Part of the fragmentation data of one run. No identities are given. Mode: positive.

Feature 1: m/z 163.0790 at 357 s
75.055 | 1
88.028 | 1
91.056 | 3
105.036 | 56
106.041 | 5
133.994 | 1
163.079 | 100

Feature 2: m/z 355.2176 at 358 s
85.102 | 4
85.117 | 2
88.908 | 2
89.063 | 13
99.120 | 2
107.072 | 100
108.076 | 7
109.080 | 4
117.077 | 2
121.105 | 2
123.013 | 2
124.996 | 2
135.123 | 2
137.132 | 2
149.064 | 2
163.079 | 2
169.197 | 2
187.030 | 13
189.026 | 3
199.107 | 2
199.171 | 2
210.075 | 2
229.111 | 2
253.298 | 2
263.238 | 2
275.260 | 10
276.264 | 3
296.298 | 23
296.972 | 3
306.780 | 2
313.185 | 4
331.207 | 5
331.357 | 2
337.244 | 2
353.080 | 3
353.274 | 4

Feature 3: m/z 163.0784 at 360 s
103.051 | 4
105.015 | 2
105.036 | 41
105.989 | 2
106.040 | 8
109.865 | 1
123.051 | 3
135.966 | 1
145.084 | 2
155.012 | 3
158.205 | 3
158.922 | 1
163.079 | 100

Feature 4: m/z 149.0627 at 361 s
105.036 | 29
106.037 | 4
118.970 | 4
121.852 | 3
149.062 | 100

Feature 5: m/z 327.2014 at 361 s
91.056 | 25
95.054 | 8
97.066 | 6
106.073 | 6
111.081 | 6
113.112 | 6
131.087 | 6
137.137 | 8
141.007 | 6
141.132 | 6
149.063 | 9
151.056 | 6
153.132 | 6
159.018 | 6
159.095 | 7
161.004 | 6
163.080 | 20
167.076 | 7
177.022 | 7
185.025 | 12
209.059 | 6
213.059 | 7
229.144 | 6
230.247 | 6
242.281 | 7
267.081 | 6
269.178 | 7
279.253 | 8
280.267 | 6
281.236 | 6
291.289 | 7
302.692 | 7
310.201 | 7
317.190 | 8
325.324 | 15
327.200 | 100

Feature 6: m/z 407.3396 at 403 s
85.105 | 7
87.047 | 7
89.062 | 39
89.085 | 4
90.064 | 9
97.105 | 9
99.120 | 10
102.074 | 7
107.075 | 6
111.119 | 5
113.137 | 5
117.092 | 8
133.089 | 92
133.110 | 7
134.089 | 11
141.167 | 5
142.095 | 4
146.093 | 6
155.104 | 10
164.108 | 5
169.200 | 10
177.116 | 42
177.148 | 5
195.127 | 5
199.125 | 12
213.226 | 7
221.140 | 11
239.152 | 43
240.155 | 9
243.186 | 4
252.166 | 6
257.252 | 8
309.192 | 5
319.293 | 4
391.307 | 6
407.339 | 100

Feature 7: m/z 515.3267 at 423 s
80.061 | 3
89.064 | 8
124.992 | 3
133.088 | 20
133.110 | 2
147.078 | 4
155.102 | 3
167.109 | 2
169.129 | 3
177.116 | 4
178.122 | 5
187.134 | 2
191.130 | 3
195.128 | 3
238.844 | 2
239.151 | 8
252.164 | 2
281.193 | 2
285.283 | 2
286.291 | 2
302.219 | 2
303.921 | 2
364.317 | 3
368.354 | 3
429.345 | 2
435.369 | 100
436.374 | 19
436.431 | 2
481.402 | 2
495.345 | 3
495.390 | 5
499.375 | 2
505.861 | 3
513.312 | 3
513.372 | 3
513.410 | 3

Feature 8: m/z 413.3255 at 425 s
89.063 | 2
95.089 | 3
107.088 | 2
119.090 | 3
123.121 | 2
124.087 | 2
132.091 | 2
135.119 | 2
143.089 | 2
144.079 | 2
169.091 | 2
177.114 | 3
199.152 | 3
207.189 | 2
210.115 | 2
213.166 | 2
227.186 | 2
231.225 | 3
232.130 | 2
235.249 | 2
254.143 | 3
283.253 | 2
310.315 | 2
311.287 | 2
324.331 | 3
330.326 | 2
340.329 | 2
343.199 | 2
344.810 | 2
354.332 | 2
395.316 | 3
396.367 | 4
397.319 | 2
410.342 | 2
411.303 | 4
413.327 | 100

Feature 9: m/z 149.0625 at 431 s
105.037 | 32
116.977 | 7
135.991 | 9
149.062 | 100

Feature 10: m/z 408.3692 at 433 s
89.065 | 8
103.077 | 8
109.102 | 8
111.045 | 9
119.096 | 11
134.089 | 9
141.167 | 9
147.121 | 8
151.097 | 8
167.041 | 8
175.112 | 8
177.115 | 20
191.182 | 8
195.125 | 35
195.147 | 11
196.126 | 19
199.067 | 9
199.132 | 10
207.120 | 9
229.051 | 9
235.226 | 9
245.245 | 9
277.210 | 8
308.250 | 8
316.712 | 10
361.764 | 11
366.284 | 10
368.282 | 8
370.749 | 8
389.307 | 13
390.347 | 9
391.344 | 100
392.197 | 8
392.344 | 26
393.347 | 11
397.724 | 8

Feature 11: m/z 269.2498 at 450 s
88.083 | 48
93.072 | 33
95.093 | 43
97.103 | 64
107.087 | 36
109.100 | 41
111.132 | 42
113.142 | 39
121.104 | 35
125.096 | 41
129.092 | 44
135.121 | 35
137.131 | 50
139.113 | 36
143.107 | 45
149.133 | 48
150.143 | 43
153.133 | 47
157.126 | 32
160.152 | 37
163.143 | 36
167.141 | 51
179.077 | 31
191.182 | 40
199.178 | 38
215.147 | 31
220.241 | 36
225.216 | 45
227.235 | 34
229.045 | 31
229.219 | 38
233.230 | 100
234.235 | 36
251.238 | 82
252.248 | 46
269.246 | 61

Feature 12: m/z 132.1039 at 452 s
86.100 | 100
87.105 | 11
93.923 | 11
101.063 | 6
106.014 | 9
107.973 | 7
109.023 | 13
111.022 | 51
111.037 | 11
112.024 | 14
113.970 | 11
115.969 | 9
117.960 | 12
132.105 | 85

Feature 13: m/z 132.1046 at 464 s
81.950 | 10
86.099 | 32
87.100 | 8
100.016 | 9
115.966 | 7
116.986 | 5
132.104 | 100

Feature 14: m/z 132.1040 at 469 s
81.900 | 5
86.098 | 19
86.115 | 11
87.099 | 15
92.024 | 6
101.015 | 11
105.107 | 11
132.105 | 100

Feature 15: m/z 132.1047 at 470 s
86.099 | 52
87.108 | 8
98.963 | 7
100.016 | 8
101.013 | 8
105.070 | 5
109.023 | 10
111.023 | 11
111.950 | 8
112.019 | 9
115.965 | 6
117.087 | 2
117.962 | 5
118.966 | 5
120.029 | 9
126.964 | 6
126.989 | 5
132.105 | 100

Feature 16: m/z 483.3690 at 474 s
84.047 | 15
86.110 | 16
91.055 | 14
93.074 | 16
95.099 | 14
99.119 | 27
109.104 | 41
125.097 | 15
126.103 | 13
133.093 | 20
137.134 | 13
141.167 | 24
143.077 | 14
149.066 | 13
183.106 | 17
185.083 | 14
187.116 | 16
195.127 | 17
201.165 | 21
244.224 | 15
247.172 | 18
265.168 | 14
303.235 | 16
310.306 | 14
324.965 | 14
333.186 | 15
373.756 | 15
427.255 | 14
427.342 | 13
445.295 | 15
445.371 | 14
465.377 | 19
469.319 | 19
481.260 | 31
481.355 | 47
483.369 | 100

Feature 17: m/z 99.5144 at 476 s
78.999 | 100
80.344 | 39
97.011 | 96

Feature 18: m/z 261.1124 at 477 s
139.989 | 8
173.883 | 4
183.084 | 12
215.205 | 8
259.037 | 6
259.242 | 9
261.111 | 100

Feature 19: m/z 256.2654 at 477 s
84.080 | 14
95.090 | 26
110.884 | 11
111.117 | 14
117.089 | 15
123.081 | 19
125.094 | 23
133.084 | 17
135.082 | 22
137.871 | 15
139.122 | 14
142.158 | 4
145.127 | 13
163.076 | 73
163.147 | 13
169.088 | 17
172.150 | 15
184.083 | 26
195.135 | 12
209.174 | 21
213.166 | 19
221.151 | 20
227.130 | 14
237.230 | 16
239.135 | 10
240.158 | 15
256.266 | 100

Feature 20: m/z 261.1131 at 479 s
146.979 | 13
185.088 | 4
241.200 | 10
245.146 | 11
259.175 | 8
261.115 | 100

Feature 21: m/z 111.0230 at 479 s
79.002 | 61
81.941 | 25
87.003 | 15
88.005 | 56
88.028 | 38
90.006 | 54
91.005 | 43
97.011 | 100
98.009 | 42
98.963 | 46
99.017 | 45
100.015 | 68
101.016 | 47
106.020 | 41
108.890 | 20
109.024 | 94

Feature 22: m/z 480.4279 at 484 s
85.104 | 4
89.063 | 10
115.115 | 9
117.092 | 6
129.094 | 4
133.088 | 17
140.071 | 3
153.171 | 4
165.129 | 4
165.170 | 4
170.111 | 4
172.087 | 4
173.154 | 13
177.116 | 6
185.167 | 3
196.105 | 4
203.115 | 4
209.048 | 4
209.119 | 5
211.142 | 4
218.125 | 4
221.140 | 4
231.195 | 6
239.153 | 6
329.095 | 4
349.259 | 4
357.339 | 5
401.894 | 5
408.331 | 4
419.369 | 4
439.730 | 4
463.401 | 100
464.402 | 20
465.409 | 7
478.356 | 7
480.429 | 12

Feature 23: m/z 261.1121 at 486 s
95.902 | 9
159.853 | 11
165.164 | 10
204.065 | 4
207.138 | 11
219.169 | 5
221.027 | 8
237.166 | 8
251.236 | 7
261.113 | 100

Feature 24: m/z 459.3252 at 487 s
95.087 | 13
107.072 | 6
107.091 | 7
111.119 | 12
115.044 | 7
123.117 | 6
130.101 | 11
135.119 | 10
153.094 | 12
155.151 | 9
161.135 | 12
162.141 | 7
163.079 | 7
164.126 | 7
173.121 | 13
179.106 | 7
183.175 | 7
193.196 | 7
201.160 | 6
205.086 | 7
215.172 | 7
226.169 | 7
228.191 | 8
231.184 | 6
241.190 | 7
249.161 | 7
275.274 | 10
285.220 | 7
287.231 | 7
363.311 | 6
397.344 | 8
413.342 | 6
443.347 | 13
457.304 | 14
457.334 | 14
459.326 | 100

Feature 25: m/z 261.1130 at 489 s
112.129 | 10
138.909 | 11
150.068 | 11
152.108 | 5
158.992 | 7
159.083 | 6
169.122 | 4
175.081 | 8
205.205 | 12
209.177 | 3
211.151 | 9
220.091 | 9
227.168 | 9
228.167 | 9
238.159 | 14
256.036 | 10
261.112 | 100

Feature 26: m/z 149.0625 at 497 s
88.041 | 23
93.068 | 16
105.037 | 24
105.074 | 12
116.973 | 13
132.086 | 24
149.062 | 100

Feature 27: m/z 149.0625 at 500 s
105.036 | 26
107.040 | 10
116.976 | 9
121.072 | 10
126.966 | 9
149.062 | 100

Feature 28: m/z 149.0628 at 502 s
105.034 | 46
106.032 | 14
123.963 | 10
149.061 | 100

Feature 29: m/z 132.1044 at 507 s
86.099 | 38
87.101 | 7
126.969 | 13
130.151 | 7
132.105 | 100

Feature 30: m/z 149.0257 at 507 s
93.074 | 25
98.949 | 13
105.034 | 30
116.969 | 3
121.028 | 32
130.839 | 22
149.025 | 100

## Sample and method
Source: Homo sapiens
Acquired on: maXis
Preparation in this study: Swab samples, reversed-phase C18 column, positive ion mode LC-MS on a maXis qTOF instrument.
Sample: material: skin swab, hand; method: C18 column, positive mode, maXis
Title: Surferbiome Morocco
Tags: surferbiome, americangut
Repository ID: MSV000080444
